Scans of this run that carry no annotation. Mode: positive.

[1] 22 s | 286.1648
strong (>30%): 51.016 69.062 77.029 79.043 94.054 95.063 96.069 110.083
medium (5-30%): 55.047 56.042 57.051 57.066 65.031 70.056 75.036 78.038 80.042 81.047 82.053 91.043 93.059 103.044 106.054 108.072 112.978 118.053 121.074 122.080 125.055 130.051 134.082 140.094 143.053 144.062 150.067 176.089

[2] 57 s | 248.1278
strong (>30%): 65.025 77.022 91.035 117.034 118.039
medium (5-30%): 51.009 52.009 63.008 66.033 67.042 72.921 78.033 79.027 80.030 89.018 90.029 92.033 93.038 102.022 104.028 104.037 105.047 106.043 116.028 119.046 127.027 130.037 131.048 132.053 142.033 160.039 161.048
weak (<5%): 52.018 55.023 134.068 153.027

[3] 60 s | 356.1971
strong (>30%): 55.048 59.042 67.046 70.057 79.044 82.055 96.069 122.078 125.066
medium (5-30%): 56.051 56.956 58.057 80.047 81.060 83.056 84.070 85.054 97.078 98.083 106.051 107.059 110.046 113.996 116.047 124.059 128.043 131.060 136.087 140.086 147.049 167.053 169.966 178.038 198.065 210.080 211.069

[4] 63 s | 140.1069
strong (>30%): 51.015 56.933 60.999 62.009 63.014 69.973 74.006 75.009 79.032 80.041 87.011 89.028
medium (5-30%): 64.011 67.034
weak (<5%): 88.023

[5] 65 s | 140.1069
strong (>30%): 51.017 63.014 65.030 67.032
medium (5-30%): 50.009 53.033 56.969 63.920 74.006 87.010
weak (<5%): 80.037

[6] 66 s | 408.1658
strong (>30%): 53.033 55.011 55.048 78.025 80.039 97.017 109.050 124.023
medium (5-30%): 56.052 57.025 59.042 67.047 68.988 69.025 70.032 70.057 71.040 77.026 79.044 81.060 83.039 85.019 93.063 95.040 99.031 99.067 101.048 107.005 110.054 111.071 123.031 125.027 137.078 138.076 172.044 197.940

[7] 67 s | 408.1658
strong (>30%): 53.033 55.046 67.045 69.026 78.024 81.059 91.039 99.031 124.023 150.032
medium (5-30%): 53.933 55.011 65.028 69.059 71.041 79.024 79.041 80.038 81.021 85.052 86.023 87.032 93.055 95.040 97.016 101.046 109.049 113.047 122.018 125.038 138.043 139.059 151.055 214.036 229.046 242.056

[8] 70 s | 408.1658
strong (>30%): 53.024 55.039 67.037 69.018 78.013 80.029 91.028 95.024 105.044 124.009 130.032
medium (5-30%): 56.952 57.021 57.988 59.037 69.049 79.032 83.030 83.059 87.021 94.000 97.003 99.018 100.993 101.030 103.025 106.002 106.037 109.038 113.026 121.991 127.040 131.034 136.025 146.046 154.023

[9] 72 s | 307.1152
strong (>30%): 51.007 55.002 58.011 65.020 77.016 79.030 93.032 94.038 103.023 119.017 120.023 120.965 122.026 127.019 152.019 182.042 191.023 194.040 206.034 221.053 222.064 224.043 250.053
medium (5-30%): 53.025 54.036 109.029 148.068 164.020 172.060 178.002 193.020 217.015 231.031 234.026 242.017 262.046

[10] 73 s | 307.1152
strong (>30%): 65.021 80.939 85.016 91.029 96.008 103.025 120.049 180.030 181.038 192.034 220.050 221.062
medium (5-30%): 51.009 55.003 77.019 80.029 82.042 82.989 89.014 90.024 107.988 115.020 119.006 126.000 128.014 130.030 140.010 144.007 167.024 169.025 191.014 196.059 197.068 219.022 228.020 235.025

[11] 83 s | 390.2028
strong (>30%): 84.022 103.027 120.049
medium (5-30%): 55.037 56.035 77.019 79.033 84.058 86.073 87.076 93.046 95.061 119.041 121.052 144.039 154.022 165.007 260.249
weak (<5%): 55.002 59.035 70.018 81.034 91.029 92.039 105.041 125.051 130.030 143.034 153.011 153.992 158.052 161.953 168.032 170.049 232.021 299.036

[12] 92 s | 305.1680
strong (>30%): 91.029
medium (5-30%): 55.039 65.021 71.042 72.978 87.996 122.024 133.980 134.987
weak (<5%): 51.008 52.988 54.018 77.017 79.032 80.025 92.033 93.033 94.040 95.073 102.016 108.049 115.022 116.018 119.012 124.026 133.014 155.004 161.991 165.979 177.003 178.011 189.005 204.117 205.014 216.008 294.312

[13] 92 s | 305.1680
strong (>30%): 55.048 91.043 94.053 122.046
medium (5-30%): 65.031 67.046 71.051 77.030 88.009 91.986 92.046 103.041 105.045 116.036 127.036 131.033 135.009 135.051 136.011 136.060 140.031 148.058 150.027 151.043 152.043 162.015 177.037 190.046 205.049 296.088
weak (<5%): 56.051 78.035 123.054 204.057 205.065 216.039

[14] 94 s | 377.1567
strong (>30%): 54.026 56.043 58.057 58.066 59.981 71.040 73.058 76.023 77.027 81.025 91.043 97.065 105.058 107.057 112.062 120.023 128.043 131.050 136.035 141.054 142.046 155.064 163.069 178.034 191.046 192.064 195.045 248.064 318.078
medium (5-30%): 111.030 132.040 140.032 141.033 146.058 194.071 231.083

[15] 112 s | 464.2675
strong (>30%): 166.065 167.072 182.082
medium (5-30%): 69.033 116.052 137.058 139.054 140.050 168.074 181.072 183.091
weak (<5%): 57.068 58.070 67.055 91.055 103.056 110.058 111.044 113.038 129.067 143.071 154.062 155.059 156.079 158.098 167.158 181.035 184.075 184.098 185.100 186.061 195.093 209.103 210.113 211.118 287.116

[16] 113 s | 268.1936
strong (>30%): 77.038 91.054 118.064 128.061 167.072 168.078
medium (5-30%): 51.020 64.030 65.036 66.048 67.017 80.048 89.037 92.046 107.064 115.053 116.061 117.056 119.067 129.069 131.061 139.054 140.057 155.064 166.065 169.088 170.090 182.082 182.094 183.096 209.110
weak (<5%): 75.021 81.044 81.059 90.033 133.075

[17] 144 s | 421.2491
strong (>30%): 92.049 118.064 119.073 169.089 183.092 184.101 194.092 211.120 235.121 249.137
medium (5-30%): 58.993 77.039 91.051 93.057 121.066 143.073 146.062 157.072 167.072 168.079 170.093 181.073 182.093 196.111 207.095 209.109 210.113 212.125 213.133 226.104 233.113 233.129 234.113 237.104 238.098 250.138

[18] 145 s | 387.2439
strong (>30%): 55.052 167.072 168.077 192.081 196.074 210.090 269.105 287.115
medium (5-30%): 65.037 77.036 81.068 91.054 92.051 107.061 117.056 131.061 143.069 154.058 155.072 157.086 161.080 165.069 166.069 178.071 181.076 184.076 193.090 195.067 197.078 198.127 234.109 245.109 246.108 259.118 268.097 288.125

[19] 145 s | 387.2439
strong (>30%): 92.049 130.064 154.062 167.075 168.078 181.089 182.096 184.093 192.082 193.088 195.067 196.072 197.083 210.092 219.087 235.125 245.108 269.106 287.120
medium (5-30%): 117.057 129.067 143.072 166.067 174.124 180.076 182.080 191.069 198.094 207.095 220.108 229.080 242.089 244.103 259.118 272.095 326.172

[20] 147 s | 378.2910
strong (>30%): 55.054 93.057 167.073 168.079 184.099
medium (5-30%): 81.057 90.032 92.048 107.061 108.067 117.043 119.059 128.049 166.064 183.093 185.101 195.090
weak (<5%): 51.023 67.050 69.045 80.048 91.036 94.060 110.092 117.065 118.051 135.078 141.066 156.079 158.082 169.084 180.064 182.106 193.073 210.105 236.117

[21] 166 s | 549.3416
strong (>30%): 77.033 93.056 105.067 107.007 125.073 145.083 162.126 211.055 271.231 336.233 345.107
medium (5-30%): 68.048 69.031 94.059 106.086 267.100 282.101 302.301 326.059 367.225 519.306

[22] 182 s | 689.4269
strong (>30%): 94.055 149.045 219.102
medium (5-30%): 71.094 95.059 109.044 109.116 110.040 132.039 132.105 151.094 174.153 175.062 204.108 289.155 321.292 423.036
weak (<5%): 55.064 57.082 87.058 95.105 107.067 137.154 179.115 247.148 261.126 663.385

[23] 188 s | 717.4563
strong (>30%): 94.040 149.021
medium (5-30%): 57.034 96.016 99.079 109.026 119.086 137.053 150.025 151.074 179.068 184.107 198.124 219.061 220.069 223.091 234.187 289.111 315.142 442.261 519.363
weak (<5%): 71.087 81.031 83.010 133.027 144.080 203.074 349.276

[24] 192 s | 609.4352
strong (>30%): 181.085
medium (5-30%): 70.063 73.046 85.074 99.079 125.017 182.087 348.941 401.450

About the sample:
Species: Antarctic bacteria
Mass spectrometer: Agilent QTOF
Preparation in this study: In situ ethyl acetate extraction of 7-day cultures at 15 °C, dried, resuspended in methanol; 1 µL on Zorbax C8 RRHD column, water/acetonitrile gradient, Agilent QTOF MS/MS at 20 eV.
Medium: IMA
Dataset: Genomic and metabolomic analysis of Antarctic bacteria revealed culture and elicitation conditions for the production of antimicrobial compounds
